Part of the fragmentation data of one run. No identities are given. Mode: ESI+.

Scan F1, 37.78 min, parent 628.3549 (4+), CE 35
* 498.508/5
* 536.201/12
* 574.337/5
* 583.045/5
* 587.383/49
* 617.353/7
* 693.226/14
* 725.128/4
* 730.808/22
* 747.109/4
* 777.115/4
* 782.911/100
* 803.831/2
* 905.641/3
* 1749.577/3
* 1961.622/8
* 1963.188/3
* 1971.042/3

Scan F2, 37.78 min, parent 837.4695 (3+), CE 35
* 736.649/8
* 739.956/11
* 747.376/8
* 782.875/28
* 789.521/13
* 795.158/71
* 803.965/8
* 905.476/7
* 1039.792/7
* 1040.915/7
* 1115.021/8
* 1123.387/78
* 1124.162/20
* 1192.180/11
* 1952.642/73
* 1978.531/100
* 1982.901/22
* 1984.110/13

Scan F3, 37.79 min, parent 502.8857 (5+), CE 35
* 322.328/16
* 422.492/29
* 435.349/38
* 463.226/21
* 465.547/29
* 520.141/21
* 532.664/16
* 536.241/21
* 537.024/16
* 574.392/20
* 582.998/15
* 587.377/36
* 617.157/13
* 649.554/16
* 655.477/100
* 693.180/13
* 697.640/15
* 1967.852/29

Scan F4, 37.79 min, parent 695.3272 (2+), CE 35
* 531.309/18
* 617.314/100
* 626.281/22
* 644.264/60
* 651.761/29
* 677.778/39
* 686.281/18
* 746.317/75
* 756.326/30
* 773.310/100
* 774.319/24
* 859.399/33
* 946.407/19
* 1015.554/39
* 1111.489/22
* 1128.436/44
* 1129.521/23
* 1243.422/40

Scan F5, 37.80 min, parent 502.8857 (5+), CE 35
* 422.603/62
* 435.379/46
* 463.330/52
* 465.617/60
* 491.760/42
* 520.521/25
* 536.269/50
* 548.198/23
* 574.266/23
* 583.268/29
* 587.420/81
* 617.363/45
* 649.824/27
* 655.215/100
* 655.907/46
* 1971.595/30
* 1996.389/75
* 1999.151/26

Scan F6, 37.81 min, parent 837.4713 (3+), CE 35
* 737.169/6
* 740.284/14
* 747.011/7
* 747.747/5
* 782.864/32
* 789.091/25
* 795.190/96
* 803.888/7
* 826.282/9
* 905.571/7
* 1018.581/9
* 1038.849/6
* 1039.779/8
* 1123.543/100
* 1124.310/17
* 1471.823/5
* 1975.021/8
* 1984.695/7

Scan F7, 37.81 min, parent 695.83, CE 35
* 262.083/15
* 375.100/16
* 503.278/18
* 531.266/18
* 613.706/27
* 617.331/100
* 618.385/27
* 626.259/15
* 627.424/32
* 644.339/68
* 645.539/18
* 651.026/23
* 651.651/38
* 654.899/17
* 677.967/60
* 679.907/14
* 683.835/19
* 686.581/25

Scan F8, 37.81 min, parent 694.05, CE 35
* 456.496/4
* 574.778/3
* 602.560/2
* 606.767/5
* 612.618/27
* 633.691/2
* 635.087/7
* 635.935/2
* 641.081/16
* 644.346/17
* 644.981/10
* 649.863/5
* 650.467/100
* 673.081/5
* 682.293/12
* 683.000/7
* 683.640/5

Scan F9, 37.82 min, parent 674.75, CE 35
* 485.764/15
* 581.550/10
* 584.436/9
* 612.826/13
* 630.120/9
* 633.083/12
* 636.875/10
* 637.504/14
* 638.509/9
* 640.846/100
* 641.929/27
* 643.232/38
* 652.080/10
* 656.587/10
* 657.701/10
* 660.879/32
* 663.351/23
* 667.039/43

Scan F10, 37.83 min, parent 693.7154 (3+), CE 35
* 612.549/28
* 635.119/6
* 640.707/6
* 641.341/10
* 644.565/18
* 650.408/100
* 681.967/7
* 682.874/21
* 739.697/14
* 796.772/9
* 861.300/11
* 910.219/6
* 918.038/16
* 918.794/23
* 971.831/8
* 975.007/12
* 1921.260/11
* 1931.609/10

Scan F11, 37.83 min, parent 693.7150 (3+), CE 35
* 456.361/5
* 606.498/5
* 612.527/19
* 635.161/4
* 641.055/10
* 644.478/18
* 650.306/100
* 678.812/4
* 682.315/11
* 683.075/10
* 739.662/13
* 796.657/6
* 909.823/6
* 918.304/35
* 971.794/5
* 974.806/13
* 1964.550/17
* 1979.239/5

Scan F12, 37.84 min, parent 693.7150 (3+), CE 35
* 612.498/22
* 613.257/6
* 635.200/5
* 641.012/14
* 644.433/15
* 650.486/100
* 673.055/5
* 682.168/15
* 682.921/5
* 683.643/6
* 739.672/9
* 796.652/5
* 861.176/7
* 909.386/4
* 918.311/26
* 919.239/10
* 974.880/9
* 1999.443/6

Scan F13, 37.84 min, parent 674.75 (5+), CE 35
* 640.956/6
* 643.313/4
* 666.932/3
* 704.693/3
* 722.019/3
* 754.509/15
* 772.258/13
* 796.583/7
* 800.790/100
* 801.728/3
* 806.615/5
* 1985.707/7
* 1990.499/3

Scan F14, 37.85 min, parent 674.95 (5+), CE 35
* 640.925/7
* 643.122/2
* 665.633/2
* 666.769/2
* 704.846/5
* 722.301/4
* 754.151/4
* 754.766/9
* 772.379/18
* 792.406/2
* 796.622/6
* 800.876/100
* 802.235/3
* 806.688/3
* 1961.830/4
* 1969.643/4
* 1993.028/5

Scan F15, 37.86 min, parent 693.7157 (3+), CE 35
* 606.622/4
* 612.651/24
* 634.337/4
* 635.365/6
* 641.125/11
* 644.511/16
* 650.402/100
* 682.890/14
* 683.809/5
* 739.761/10
* 861.189/7
* 909.852/7
* 918.288/30
* 919.086/6
* 974.902/10
* 975.713/4
* 1974.081/5
* 1999.578/6

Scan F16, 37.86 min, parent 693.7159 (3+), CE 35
* 606.605/6
* 612.533/27
* 640.915/13
* 644.475/20
* 650.290/100
* 682.079/8
* 683.058/17
* 739.672/15
* 796.681/8
* 861.339/8
* 909.325/7
* 918.231/38
* 971.941/6
* 974.524/6
* 975.208/8
* 1946.537/14
* 1982.187/10
* 1990.091/22

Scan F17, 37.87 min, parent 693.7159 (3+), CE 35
* 456.557/6
* 606.769/6
* 612.456/17
* 613.119/8
* 640.893/9
* 644.245/11
* 644.955/13
* 649.932/8
* 650.550/100
* 682.245/11
* 683.143/18
* 739.670/12
* 918.323/27
* 919.292/6
* 971.712/6
* 974.787/7
* 1938.362/9
* 1989.689/14

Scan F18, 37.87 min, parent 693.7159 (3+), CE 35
* 456.486/4
* 612.767/28
* 635.591/4
* 641.097/12
* 644.379/8
* 645.003/12
* 650.565/100
* 682.139/7
* 683.187/13
* 739.807/9
* 796.720/5
* 861.252/7
* 917.990/12
* 918.752/18
* 971.920/5
* 975.272/8
* 1960.757/19
* 1998.343/5

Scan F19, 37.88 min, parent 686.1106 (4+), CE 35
* 499.498/16
* 549.200/16
* 605.615/18
* 650.110/11
* 654.330/35
* 666.937/12
* 673.568/13
* 679.374/28
* 722.826/49
* 796.315/26
* 844.469/46
* 845.078/71
* 845.859/22
* 1925.259/14
* 1988.253/12
* 1991.851/100
* 1993.418/21
* 1994.285/21

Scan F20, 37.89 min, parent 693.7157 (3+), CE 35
* 456.405/5
* 606.750/6
* 612.551/26
* 635.334/4
* 640.868/15
* 644.438/21
* 650.285/100
* 651.083/4
* 672.997/4
* 682.358/10
* 683.117/14
* 739.643/14
* 796.807/6
* 860.948/5
* 918.300/34
* 971.882/3
* 974.930/11
* 1979.211/10

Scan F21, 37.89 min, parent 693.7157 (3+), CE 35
* 612.658/33
* 638.886/6
* 640.992/13
* 644.638/22
* 650.457/100
* 682.197/8
* 682.912/10
* 683.678/11
* 739.494/8
* 740.214/6
* 796.687/5
* 861.311/8
* 918.242/30
* 919.255/10
* 971.830/7
* 974.431/6
* 975.065/7
* 975.690/5

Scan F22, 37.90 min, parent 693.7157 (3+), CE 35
* 606.858/5
* 612.725/27
* 613.535/5
* 641.159/13
* 644.470/18
* 650.535/100
* 683.107/15
* 739.644/8
* 861.302/7
* 909.656/7
* 918.379/24
* 919.442/9
* 974.676/5
* 975.386/7
* 1937.502/5
* 1942.984/23
* 1959.728/11
* 1984.202/8

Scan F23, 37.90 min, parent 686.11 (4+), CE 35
* 499.569/18
* 548.864/10
* 549.633/8
* 563.517/8
* 605.507/13
* 649.827/7
* 654.270/26
* 677.589/17
* 679.204/22
* 722.719/54
* 723.678/10
* 795.908/13
* 796.700/15
* 844.817/100
* 845.614/24
* 901.737/8
* 1990.602/17
* 1999.731/53

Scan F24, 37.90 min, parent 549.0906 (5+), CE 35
* 333.367/7
* 384.663/8
* 433.736/18
* 499.516/100
* 505.843/9
* 527.834/14
* 582.566/11
* 605.435/13
* 679.139/13
* 722.670/50
* 757.977/8
* 767.009/15
* 767.715/9
* 814.459/20
* 815.162/21
* 823.677/13
* 1993.724/12
* 1997.201/13

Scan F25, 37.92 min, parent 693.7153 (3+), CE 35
* 607.253/6
* 612.677/23
* 641.145/16
* 644.302/15
* 645.022/11
* 650.408/100
* 651.332/9
* 682.317/8
* 682.936/16
* 683.602/6
* 739.714/12
* 796.683/5
* 861.311/7
* 909.643/6
* 918.289/31
* 919.275/14
* 971.963/5
* 974.916/9

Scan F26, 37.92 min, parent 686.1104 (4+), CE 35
* 490.775/10
* 499.512/32
* 548.977/22
* 563.592/16
* 605.672/24
* 641.440/11
* 654.249/36
* 677.469/20
* 678.251/11
* 679.264/18
* 722.690/83
* 796.062/12
* 796.768/17
* 844.493/62
* 845.229/100
* 901.832/19
* 1973.634/20
* 1977.432/11

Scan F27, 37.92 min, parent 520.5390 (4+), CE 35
* 422.836/4
* 446.298/4
* 455.672/23
* 483.506/5
* 487.754/7
* 493.425/21
* 504.950/11
* 602.284/3
* 606.504/4
* 612.572/14
* 633.579/11
* 640.931/4
* 644.401/9
* 650.191/100
* 683.104/6
* 697.450/3
* 715.311/5
* 918.216/4

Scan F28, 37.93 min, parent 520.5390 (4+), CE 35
* 422.748/8
* 446.331/4
* 455.739/29
* 487.900/8
* 493.459/21
* 504.935/8
* 507.525/3
* 602.315/4
* 606.749/3
* 612.475/19
* 633.612/11
* 640.877/4
* 644.455/10
* 650.252/100
* 651.269/4
* 683.115/6
* 715.321/7
* 918.411/3

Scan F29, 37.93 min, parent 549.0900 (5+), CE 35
* 333.405/10
* 384.597/10
* 424.366/14
* 433.737/13
* 450.993/10
* 462.695/10
* 499.483/100
* 505.772/14
* 527.960/27
* 582.468/16
* 605.484/16
* 650.096/11
* 679.113/16
* 722.656/67
* 767.120/24
* 814.805/39
* 823.693/16
* 1989.135/19

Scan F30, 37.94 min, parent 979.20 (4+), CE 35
* 906.414/30
* 961.579/9
* 989.432/29
* 1057.054/100
* 1105.181/9
* 1111.045/100
* 1154.024/27
* 1159.078/18
* 1208.104/70
* 1256.388/16
* 1483.518/15
* 1930.651/14
* 1956.058/22
* 1961.485/21
* 1975.880/16
* 1979.122/14
* 1980.194/82
* 1988.082/15

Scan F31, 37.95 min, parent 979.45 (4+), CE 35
* 793.154/7
* 833.549/10
* 906.313/39
* 989.636/22
* 1008.621/12
* 1057.154/88
* 1062.427/17
* 1111.148/100
* 1154.090/24
* 1159.380/15
* 1208.127/45
* 1208.793/8
* 1256.818/10
* 1410.549/6
* 1904.814/15
* 1928.169/9
* 1988.705/23
* 1998.346/9

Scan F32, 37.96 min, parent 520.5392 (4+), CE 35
* 422.663/9
* 449.667/5
* 455.691/20
* 487.868/5
* 493.341/14
* 504.848/8
* 602.347/4
* 612.451/17
* 633.448/10
* 640.903/5
* 644.446/9
* 650.195/100
* 683.035/5
* 715.543/5
* 1939.004/7
* 1949.293/4
* 1994.985/4
* 1998.284/8

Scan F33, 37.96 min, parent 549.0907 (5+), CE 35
* 333.412/10
* 424.384/12
* 433.588/11
* 496.488/10
* 499.528/100
* 505.822/20
* 528.020/23
* 582.625/19
* 605.590/20
* 679.257/11
* 722.641/60
* 758.229/13
* 767.115/20
* 814.540/30
* 815.271/18
* 823.726/18
* 1960.209/15
* 1996.222/11

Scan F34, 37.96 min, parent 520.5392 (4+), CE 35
* 422.768/8
* 446.467/4
* 455.803/25
* 487.862/7
* 493.504/18
* 504.940/8
* 602.265/4
* 612.570/18
* 633.421/5
* 634.039/4
* 640.878/3
* 644.342/8
* 650.271/100
* 651.227/3
* 683.104/6
* 715.398/6
* 918.239/4
* 1998.984/3

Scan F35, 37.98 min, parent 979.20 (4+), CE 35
* 833.525/12
* 897.025/10
* 906.250/40
* 989.414/27
* 1057.071/87
* 1062.361/16
* 1105.146/9
* 1111.151/100
* 1154.097/20
* 1159.444/16
* 1208.006/60
* 1296.912/8
* 1920.038/8
* 1932.040/10
* 1980.567/18
* 1992.194/56
* 1996.638/23
* 1997.562/8

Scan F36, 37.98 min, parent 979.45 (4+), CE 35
* 793.015/10
* 833.533/18
* 906.384/35
* 989.550/31
* 1008.698/6
* 1057.129/88
* 1058.279/6
* 1062.497/27
* 1105.187/6
* 1111.099/100
* 1112.021/7
* 1154.078/30
* 1159.238/27
* 1208.218/73
* 1256.484/12
* 1483.692/7
* 1934.315/5
* 1947.927/18

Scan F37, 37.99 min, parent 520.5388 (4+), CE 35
* 422.757/10
* 455.785/30
* 483.761/4
* 487.967/11
* 493.480/10
* 505.021/7
* 612.576/20
* 633.501/9
* 641.017/6
* 644.419/9
* 650.275/100
* 651.119/4
* 683.165/6
* 715.509/7
* 918.140/4
* 1959.948/14
* 1974.674/3
* 1998.439/6

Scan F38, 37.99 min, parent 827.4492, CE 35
* 356.312/13
* 455.182/18
* 469.327/6
* 540.431/21
* 550.269/10
* 564.317/4
* 568.373/66
* 636.446/4
* 653.389/27
* 663.325/18
* 681.395/100
* 769.510/5
* 770.520/6
* 771.526/4
* 781.453/4
* 807.092/7
* 809.456/9
* 810.414/5

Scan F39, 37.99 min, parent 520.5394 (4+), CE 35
* 422.722/5
* 455.725/29
* 487.882/4
* 493.403/14
* 500.365/3
* 504.882/6
* 507.385/4
* 602.202/4
* 612.510/18
* 633.504/9
* 640.496/3
* 644.397/7
* 650.187/100
* 650.951/3
* 682.974/5
* 715.337/9
* 1884.324/4
* 1992.544/8

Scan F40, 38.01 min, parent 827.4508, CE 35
* 356.265/10
* 455.267/16
* 469.249/6
* 540.341/19
* 550.393/8
* 564.324/4
* 568.298/60
* 653.458/21
* 663.388/11
* 681.466/100
* 714.470/8
* 770.699/7
* 791.745/4
* 803.730/4
* 807.050/7
* 809.408/10
* 810.411/6
* 811.425/3

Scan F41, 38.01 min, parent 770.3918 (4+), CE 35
* 644.678/3
* 715.414/5
* 734.168/6
* 757.617/5
* 810.322/3
* 812.917/10
* 850.782/6
* 902.677/19
* 918.589/3
* 940.688/27
* 966.437/4
* 969.009/18
* 972.703/5
* 978.454/100
* 979.367/6
* 1002.213/4
* 1081.229/4
* 1989.343/3

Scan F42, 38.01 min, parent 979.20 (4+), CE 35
* 792.961/10
* 833.524/14
* 906.361/37
* 923.974/9
* 962.485/16
* 989.487/29
* 1052.772/11
* 1056.974/64
* 1062.332/9
* 1110.949/100
* 1154.141/15
* 1159.187/20
* 1207.996/40
* 1828.418/14
* 1973.041/15
* 1994.044/28
* 1996.406/20
* 1999.723/41

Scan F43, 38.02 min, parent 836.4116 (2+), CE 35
* 749.140/48
* 761.076/45
* 766.173/57
* 782.292/90
* 793.381/53
* 798.753/63
* 806.891/50
* 813.515/100
* 818.246/48
* 825.545/45
* 895.726/46
* 913.685/49
* 925.035/49
* 940.802/54
* 976.971/60
* 983.503/59
* 984.200/60
* 1245.255/44

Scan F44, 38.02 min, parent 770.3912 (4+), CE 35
* 530.635/4
* 691.554/3
* 705.936/3
* 715.164/6
* 734.091/10
* 744.435/4
* 810.131/4
* 813.074/16
* 850.684/8
* 902.833/16
* 940.893/39
* 969.285/24
* 978.458/100
* 979.080/31
* 1002.453/4
* 1081.441/3
* 1969.153/8
* 1989.442/15

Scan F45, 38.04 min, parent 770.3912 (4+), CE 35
* 691.429/4
* 697.677/4
* 705.605/5
* 715.307/5
* 734.047/8
* 810.230/6
* 813.034/21
* 850.663/11
* 902.751/13
* 940.772/34
* 969.122/28
* 978.437/100
* 979.060/10
* 1002.038/4
* 1045.814/3
* 1953.309/5
* 1969.963/3
* 1985.265/6

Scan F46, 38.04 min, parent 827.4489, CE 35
* 356.183/8
* 437.219/3
* 451.290/3
* 455.266/11
* 469.198/5
* 540.438/14
* 550.375/7
* 568.350/59
* 636.328/3
* 653.516/23
* 663.400/10
* 681.383/100
* 714.359/4
* 771.427/3
* 783.650/4
* 807.315/5
* 809.501/8
* 810.552/7

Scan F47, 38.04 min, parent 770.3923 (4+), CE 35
* 530.522/4
* 643.554/3
* 705.837/5
* 715.319/4
* 726.998/3
* 734.281/9
* 810.267/4
* 813.103/15
* 850.746/8
* 902.901/13
* 940.825/27
* 969.227/23
* 978.573/100
* 979.699/3
* 1860.820/5
* 1931.319/3
* 1936.001/4
* 1970.379/6

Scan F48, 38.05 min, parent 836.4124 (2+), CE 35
* 793.359/34
* 800.981/47
* 806.829/39
* 809.324/46
* 814.216/42
* 818.608/76
* 819.925/83
* 822.318/61
* 824.254/43
* 826.904/52
* 898.844/37
* 961.632/35
* 983.937/34
* 985.000/100
* 985.795/38
* 1015.479/51
* 1180.617/68
* 1245.250/42

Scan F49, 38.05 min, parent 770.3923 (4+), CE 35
* 737.741/16
* 749.475/11
* 752.035/20
* 812.895/15
* 872.326/18
* 874.278/12
* 940.851/17
* 969.062/15
* 978.312/100
* 1872.117/12
* 1945.638/15
* 1958.751/26
* 1970.630/18
* 1972.070/11
* 1989.998/15
* 1992.768/14
* 1995.224/19
* 1999.041/15

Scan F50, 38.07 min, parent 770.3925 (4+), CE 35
* 705.817/5
* 714.856/6
* 727.219/6
* 733.760/13
* 758.788/5
* 812.969/9
* 883.514/5
* 902.637/12
* 940.838/28
* 969.144/24
* 972.278/8
* 978.470/100
* 1937.092/7
* 1938.438/21
* 1970.056/9
* 1987.871/7
* 1997.605/12
* 1999.604/28

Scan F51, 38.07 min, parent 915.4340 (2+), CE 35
* 783.701/6
* 801.433/28
* 823.046/7
* 840.245/12
* 849.085/40
* 857.977/100
* 859.120/6
* 865.495/26
* 871.713/7
* 897.225/24
* 897.932/9
* 903.185/39
* 1025.495/7
* 1050.742/11
* 1139.181/10
* 1253.533/9
* 1254.290/26
* 1263.165/7

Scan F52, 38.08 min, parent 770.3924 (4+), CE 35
* 530.383/4
* 643.470/3
* 691.657/4
* 705.820/3
* 715.258/4
* 722.810/3
* 734.344/7
* 813.085/13
* 850.478/3
* 902.842/15
* 940.853/30
* 969.440/18
* 977.975/3
* 978.590/100
* 980.085/3
* 1976.931/3
* 1996.402/3
* 1997.488/4

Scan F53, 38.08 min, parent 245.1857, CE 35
* 85.964/100
* 132.012/24
* 199.120/61
* 216.792/2
* 227.113/50

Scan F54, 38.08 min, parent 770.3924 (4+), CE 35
* 715.301/14
* 726.715/10
* 733.845/9
* 743.965/8
* 755.996/8
* 852.267/10
* 900.897/9
* 902.671/13
* 940.634/23
* 968.972/12
* 978.289/100
* 1890.345/13
* 1894.637/11
* 1972.133/43
* 1974.848/9
* 1982.809/13
* 1993.450/25
* 1999.466/9

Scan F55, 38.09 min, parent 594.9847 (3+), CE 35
* 487.758/7
* 502.251/7
* 524.569/15
* 543.207/10
* 551.621/80
* 557.550/100
* 583.524/31
* 608.478/10
* 657.915/7
* 713.878/8
* 722.693/17
* 736.527/11
* 778.154/23
* 787.262/28
* 809.730/7
* 814.058/18
* 826.672/10
* 835.703/27

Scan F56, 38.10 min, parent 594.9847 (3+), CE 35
* 479.081/8
* 524.517/12
* 543.023/7
* 551.741/60
* 557.688/100
* 583.733/23
* 608.543/6
* 655.231/6
* 658.656/6
* 722.657/11
* 749.894/7
* 769.630/6
* 778.196/24
* 787.267/35
* 788.042/7
* 814.050/16
* 826.788/10
* 835.783/26

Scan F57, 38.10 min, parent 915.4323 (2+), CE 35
* 792.427/8
* 801.513/30
* 840.073/15
* 849.004/48
* 857.937/100
* 859.629/12
* 865.419/22
* 896.857/11
* 897.595/17
* 903.276/44
* 1000.221/7
* 1050.888/23
* 1114.760/8
* 1139.016/8
* 1139.913/8
* 1253.677/15
* 1254.382/18
* 1263.018/14

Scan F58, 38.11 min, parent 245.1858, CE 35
* 85.970/100
* 131.998/24
* 199.143/57
* 217.043/3
* 227.020/59

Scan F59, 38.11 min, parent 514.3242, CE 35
* 197.042/2
* 199.061/7
* 280.183/3
* 296.286/5
* 298.236/27
* 316.264/2
* 369.270/15
* 379.278/12
* 397.309/100
* 478.409/4
* 496.467/11

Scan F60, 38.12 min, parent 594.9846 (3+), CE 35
* 473.951/5
* 487.903/6
* 524.599/7
* 543.124/10
* 551.619/49
* 557.630/100
* 583.349/11
* 649.225/4
* 713.599/6
* 722.550/7
* 736.603/7
* 778.254/26
* 787.195/27
* 809.518/4
* 814.040/7
* 826.711/5
* 835.740/24
* 837.450/5

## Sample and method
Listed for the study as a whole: food metagenome, blank sample
Mass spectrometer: LTQ-FT (Thermo Fisher Scientific)
Sample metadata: organism: food metagenome; food: Pork hum
Study: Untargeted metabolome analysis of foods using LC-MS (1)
